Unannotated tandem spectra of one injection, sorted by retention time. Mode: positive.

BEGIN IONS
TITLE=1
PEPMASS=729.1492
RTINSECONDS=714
705.482 2
705.820 4
706.152 84
706.487 100
706.820 65
707.156 28
707.488 11
707.824 4
708.165 2
725.495 3
725.589 4
725.837 3
726.164 2
726.599 4
727.603 1
END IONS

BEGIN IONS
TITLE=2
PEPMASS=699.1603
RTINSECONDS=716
90.977 7
117.091 7
158.965 18
175.135 6
186.127 6
226.952 100
233.173 5
313.199 6
337.109 5
351.229 6
362.927 13
371.236 7
380.247 14
380.746 6
389.253 9
409.266 18
409.774 8
438.288 19
438.792 11
447.293 14
448.296 6
467.308 17
467.813 11
496.334 15
496.830 12
505.334 6
525.351 10
525.852 9
554.376 6
563.372 5
612.416 7
621.425 5
679.463 7
696.142 9
696.479 11
696.800 6
END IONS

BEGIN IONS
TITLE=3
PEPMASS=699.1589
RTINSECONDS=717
90.977 7
117.091 9
158.965 24
186.125 7
226.952 100
294.937 6
331.213 5
337.105 6
351.226 9
362.926 15
371.243 6
380.247 20
380.750 6
389.249 10
409.270 17
409.768 11
429.291 5
438.292 22
438.790 8
447.291 16
467.310 17
467.812 8
496.330 15
496.836 9
505.333 8
525.349 16
525.855 6
554.370 10
563.375 5
583.399 6
612.413 6
621.419 6
679.455 5
696.144 5
696.472 10
697.134 5
END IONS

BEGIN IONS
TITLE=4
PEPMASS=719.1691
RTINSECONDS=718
117.091 70
157.103 26
157.125 27
175.135 38
186.124 32
226.951 60
244.167 24
313.200 44
331.209 27
371.240 28
380.248 53
389.254 86
409.267 57
409.772 39
438.289 89
438.792 40
447.294 91
467.309 63
467.814 35
496.331 60
496.831 32
505.336 80
525.352 45
525.849 29
554.371 36
554.876 35
563.381 84
564.383 29
621.423 78
622.423 42
679.460 100
680.466 35
715.482 76
715.818 99
716.146 76
716.480 59
END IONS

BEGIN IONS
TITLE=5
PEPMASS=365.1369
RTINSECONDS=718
90.977 100
105.033 3
158.965 44
226.954 19
243.099 6
244.100 4
365.137 92
END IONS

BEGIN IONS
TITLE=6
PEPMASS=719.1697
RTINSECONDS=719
117.091 32
157.105 18
175.133 24
186.125 19
226.954 39
233.175 25
313.201 21
331.211 22
351.228 24
371.242 34
380.245 31
380.747 18
389.251 62
409.270 47
409.770 22
438.290 53
438.792 26
447.292 73
448.295 18
467.311 50
467.814 32
496.327 42
496.831 20
505.333 58
525.354 23
554.367 20
563.379 46
621.417 59
622.424 17
679.461 82
680.463 27
715.481 50
715.820 100
716.156 83
716.485 40
716.826 16
END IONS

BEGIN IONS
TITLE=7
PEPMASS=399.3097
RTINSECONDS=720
129.988 15
197.974 4
337.100 5
379.320 4
397.294 4
399.309 100
END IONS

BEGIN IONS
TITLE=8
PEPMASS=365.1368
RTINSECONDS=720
90.977 77
105.035 3
158.964 52
226.952 29
227.953 3
243.097 5
365.136 100
END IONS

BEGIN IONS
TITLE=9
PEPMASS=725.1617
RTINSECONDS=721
226.949 1
706.152 88
706.341 2
706.487 100
706.821 60
707.055 1
707.155 23
707.487 7
707.828 1
725.164 21
END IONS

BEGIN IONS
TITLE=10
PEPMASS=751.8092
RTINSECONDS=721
158.965 3
216.924 4
218.918 1
226.952 8
256.960 1
561.354 2
705.741 2
706.039 1
706.153 81
706.267 2
706.486 100
706.692 1
706.823 60
707.035 2
707.154 30
707.256 1
707.433 2
707.491 8
707.827 3
715.504 1
724.826 3
725.156 2
725.500 9
725.833 5
726.166 6
726.497 1
730.822 2
748.645 6
748.830 2
749.173 1
749.506 31
749.652 3
749.728 2
749.841 39
749.954 2
750.176 25
END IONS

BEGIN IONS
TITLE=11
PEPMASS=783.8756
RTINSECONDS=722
226.953 2
265.961 1
438.290 1
467.309 1
525.352 1
554.867 1
706.493 1
720.611 1
783.876 100
END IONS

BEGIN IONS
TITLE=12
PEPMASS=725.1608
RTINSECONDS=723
226.949 1
706.152 89
706.350 2
706.486 100
706.657 1
706.732 2
706.820 60
707.155 24
707.488 7
707.828 1
725.162 26
END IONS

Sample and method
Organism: Homo sapiens
Instrument: impact
Preparation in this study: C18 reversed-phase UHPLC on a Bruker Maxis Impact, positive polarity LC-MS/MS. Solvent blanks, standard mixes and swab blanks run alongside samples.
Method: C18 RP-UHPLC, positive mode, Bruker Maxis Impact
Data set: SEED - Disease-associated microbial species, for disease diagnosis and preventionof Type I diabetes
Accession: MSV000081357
